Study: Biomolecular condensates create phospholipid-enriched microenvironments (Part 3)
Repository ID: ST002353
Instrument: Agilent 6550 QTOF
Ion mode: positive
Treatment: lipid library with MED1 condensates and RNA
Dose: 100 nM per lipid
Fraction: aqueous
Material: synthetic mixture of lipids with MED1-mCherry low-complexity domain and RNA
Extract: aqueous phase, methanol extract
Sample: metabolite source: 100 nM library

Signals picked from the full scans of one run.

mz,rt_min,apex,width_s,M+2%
233.190,8.79,6.8e3,33,-
270.249,8.79,5.8e3,30,-
250.222,8.79,5.1e3,29,-
255.123,8.81,2.7e4,79,-
148.097,8.81,1.6e4,12,-
163.076,8.81,1.2e4,52,-
176.103,8.81,1.1e4,46,-
281.138,8.81,8.6e3,35,-
221.189,8.81,7.6e3,37,-
247.130,8.81,6.1e3,33,-
302.039,8.81,6.1e3,8,-
356.319,8.81,5.6e3,17,-
141.114,8.81,5.2e3,8,-
612.093,8.83,7.9e3,8,-
181.054,8.83,6.8e3,7,-
289.142,8.83,6.6e3,6,-
245.182,8.83,6.4e3,28,-
328.111,8.83,5.0e3,8,-
148.061,8.84,3.5e4,23,-
253.143,8.84,1.3e4,69,-
634.076,8.84,7.5e3,6,-
279.230,8.84,6.5e3,33,-
333.315,8.84,5.5e3,9,-
249.148,8.84,5.4e3,14,-
337.062,8.84,5.1e3,15,-
214.145,8.84,4.9e3,26,-
426.213,8.86,2.7e4,14,-
276.193,8.86,1.3e4,15,-
301.239,8.86,8.8e3,31,-
42.032,8.86,7.6e3,9,-
254.145,8.86,6.1e3,25,-
458.239,8.86,5.8e3,8,-
270.212,8.86,5.8e3,11,-
267.066,8.86,5.6e3,7,-
226.075,8.86,5.6e3,6,-
234.147,8.86,5.4e3,7,-
328.255,8.86,5.3e3,15,-
314.240,8.86,5.2e3,10,-
202.180,8.86,5.2e3,6,-
191.143,8.86,5.1e3,12,-
